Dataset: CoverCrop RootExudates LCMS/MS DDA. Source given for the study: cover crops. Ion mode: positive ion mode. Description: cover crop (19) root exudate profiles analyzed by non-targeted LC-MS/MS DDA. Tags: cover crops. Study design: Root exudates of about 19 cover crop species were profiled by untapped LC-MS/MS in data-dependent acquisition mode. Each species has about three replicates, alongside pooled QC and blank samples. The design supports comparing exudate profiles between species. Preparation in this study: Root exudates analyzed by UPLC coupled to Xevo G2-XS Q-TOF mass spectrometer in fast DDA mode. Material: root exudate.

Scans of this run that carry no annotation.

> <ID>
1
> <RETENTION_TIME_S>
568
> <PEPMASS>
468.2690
#mass/charge|RA
71.0872|0.30
89.0625|1.00
92.0816|0.25
133.0872|0.34
134.0891|0.34
145.1083|0.19
177.1380|0.28
243.1099|0.27
267.1770|0.21
272.1759|0.33
273.2213|0.25
300.7702|0.29
305.2204|0.23
311.2064|0.20
346.3412|0.25
365.2400|0.25
398.6907|0.20
409.2654|0.20
427.2492|0.22
427.2816|0.54
427.2992|0.20
428.1625|0.39
428.2971|0.23
431.7534|0.29
433.3081|0.22
451.3216|0.20
451.3794|0.21
451.4725|0.37

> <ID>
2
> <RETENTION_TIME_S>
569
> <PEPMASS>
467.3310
#mass/charge|RA
85.0999|0.08
85.1043|0.08
87.0445|0.09
89.0569|0.32
89.0627|0.65
90.0618|0.07
107.0901|0.05
133.0873|1.00
141.1617|0.06
151.0799|0.07
173.1368|0.05
177.1152|0.12
182.9522|0.07
203.0776|0.05
203.1131|0.06
219.1790|0.05
240.0998|0.07
241.1853|0.05
289.2257|0.06
297.1943|0.07
312.2127|0.07
327.2131|0.07
340.2011|0.11
422.1767|0.05
427.1602|0.05
427.2271|0.07
427.2799|0.07
427.2932|0.15

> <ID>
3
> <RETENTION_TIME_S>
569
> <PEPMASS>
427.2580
#mass/charge|RA
113.0644|0.15
133.0964|0.09
133.1066|0.10
147.1152|0.08
149.0973|0.11
173.0934|0.19
173.1029|0.12
175.1273|0.09
181.0975|0.09
211.1560|0.08
230.1692|0.07
249.1543|0.10
265.1553|0.09
267.1700|0.54
267.1829|1.00
268.1714|0.13
268.1852|0.07
268.1975|0.08
273.1879|0.13
281.1985|0.09
295.2132|0.15
332.2697|0.11
351.2343|0.17
351.2436|0.08
387.1683|0.09
391.2588|0.10
409.2653|0.32
409.2845|0.30

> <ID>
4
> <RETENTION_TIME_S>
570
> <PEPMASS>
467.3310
#mass/charge|RA
85.1003|0.11
85.1077|0.04
89.0596|0.72
89.0646|0.19
90.0592|0.04
90.0655|0.14
99.1211|0.05
133.0870|1.00
133.0965|0.19
134.0872|0.05
151.0896|0.04
151.1056|0.03
177.1110|0.12
177.1185|0.16
201.1006|0.03
215.1102|0.04
252.1605|0.03
298.1738|0.06
301.1854|0.03
337.0659|0.06
357.1411|0.05
372.1916|0.03
381.1846|0.04
385.8386|0.03
405.3503|0.03
407.3121|0.03
427.2886|0.10
449.3051|0.05

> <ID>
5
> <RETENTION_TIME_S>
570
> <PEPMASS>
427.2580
#mass/charge|RA
131.0973|0.09
162.1266|0.08
171.1136|0.10
174.1054|0.21
184.1341|0.14
197.1308|0.11
200.1268|0.08
212.1503|0.08
223.0923|0.10
243.1435|0.11
249.1660|0.09
267.1722|1.00
267.1846|0.53
268.1796|0.21
271.1399|0.16
273.1888|0.17
275.1012|0.11
283.1920|0.13
289.1651|0.17
341.2139|0.12
352.2446|0.09
353.1437|0.12
367.1570|0.10
370.0414|0.11
409.2629|0.18
409.2813|0.42
410.2825|0.29
427.2522|0.12

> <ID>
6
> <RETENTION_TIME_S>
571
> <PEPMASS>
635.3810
#mass/charge|RA
113.0608|0.55
131.0778|0.50
165.0941|0.41
247.0970|0.48
278.8921|0.55
285.1184|0.64
301.1836|0.52
341.1753|0.45
343.2205|0.48
351.2136|0.48
357.1461|1.00
387.2367|0.75
416.2384|0.64
424.2095|0.45
462.2551|0.48
463.2846|0.77
464.2941|0.50
492.2276|0.59
505.1082|0.50
511.0799|0.89
535.0208|0.64
539.4554|0.59
559.1368|0.57
577.0468|0.48
583.2488|0.64
599.5151|0.45
605.8847|0.43
610.2739|0.86

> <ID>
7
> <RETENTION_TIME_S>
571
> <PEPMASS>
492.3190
#mass/charge|RA
138.0691|0.12
159.0733|0.09
165.1642|0.09
241.9625|0.10
254.9734|0.10
284.9878|0.14
285.9563|0.11
289.1266|0.13
289.1591|0.12
291.1610|0.15
297.0057|0.16
299.0255|0.22
299.1277|0.09
309.2041|0.16
310.3088|0.16
310.3267|0.11
328.2351|0.12
339.0617|0.10
368.0800|0.17
369.1015|0.92
369.1221|0.14
370.0938|0.27
370.1064|0.37
385.2004|0.16
410.1302|1.00
446.3089|0.12
450.2755|0.12
457.3436|0.11

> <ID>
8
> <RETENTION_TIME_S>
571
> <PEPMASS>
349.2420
#mass/charge|RA
96.0901|0.03
107.9660|0.04
122.1027|0.03
153.0565|0.03
161.0218|0.05
165.0560|0.03
177.0095|0.03
179.0692|0.03
189.0490|0.04
192.0784|0.04
193.1386|0.03
199.1488|0.03
204.0739|0.06
207.1256|0.04
208.2034|0.03
211.1500|0.03
221.1380|0.03
229.1612|0.03
247.0380|0.03
249.1579|0.06
250.1154|0.03
283.1653|0.03
291.0775|0.03
291.2319|1.00
292.2326|0.12
292.2487|0.08
304.1869|0.06
331.1486|0.03

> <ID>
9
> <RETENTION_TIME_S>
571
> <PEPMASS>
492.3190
#mass/charge|RA
116.0516|0.19
165.0898|0.13
186.1785|0.12
204.0351|0.19
216.0841|0.24
232.1447|0.12
260.1595|0.18
272.0680|0.14
278.8944|0.12
299.1232|0.19
301.0378|0.15
303.0646|0.14
339.0532|0.23
342.2550|0.17
351.2064|0.13
368.1041|0.19
369.1032|1.00
370.1023|0.50
371.1071|0.51
385.1904|0.17
410.1286|0.77
411.1162|0.12
411.1378|0.17
438.2903|0.22
439.3011|0.19
474.3192|0.15
475.3039|0.18
476.2128|0.20

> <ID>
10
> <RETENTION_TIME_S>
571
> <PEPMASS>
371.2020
#mass/charge|RA
84.0071|0.16
89.0611|0.96
105.0400|0.35
106.0867|0.50
107.9698|0.25
123.0763|0.43
123.0817|0.28
133.0810|0.28
159.0455|0.16
195.0781|0.18
195.1166|0.35
205.1336|0.21
219.1760|1.00
227.1056|0.17
251.1376|0.18
251.1483|0.16
253.1564|0.18
269.1562|0.38
289.1191|0.33
307.2001|0.33
311.3000|0.95
326.3433|0.19
329.1395|0.18
329.1630|0.21
329.2176|0.18
329.7968|0.20
344.1936|0.27
362.1263|0.28

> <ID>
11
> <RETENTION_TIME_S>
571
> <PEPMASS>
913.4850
#mass/charge|RA
85.0960|0.02
187.1347|0.02
287.1491|0.02
389.2527|0.01
417.2781|0.02
468.8946|0.01
593.3450|0.02
627.4402|0.03
647.6351|0.01
662.2180|0.02
664.1019|0.02
682.2547|0.02
788.9600|0.01
833.1974|0.02
868.1763|0.02
877.1224|0.02
890.8762|0.02
890.9532|0.02
897.0936|0.02
897.4760|0.02
898.9329|0.01
905.9172|0.01
913.4753|1.00

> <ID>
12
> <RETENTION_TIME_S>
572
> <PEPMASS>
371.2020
#mass/charge|RA
85.0683|0.19
88.0796|0.45
89.0568|0.44
89.0630|0.19
95.0886|0.34
106.0375|0.26
116.0690|0.25
123.0509|0.70
128.0716|0.27
133.0994|0.18
159.0439|0.48
163.1087|0.20
173.0580|0.33
177.0929|0.18
177.1120|0.18
181.0986|0.18
218.1042|0.19
219.1822|1.00
220.1909|0.46
249.1262|0.19
251.1471|0.45
254.1712|0.22
269.1552|0.28
279.1895|0.27
287.2663|0.27
289.2036|0.22
301.0671|0.65
311.2875|0.81
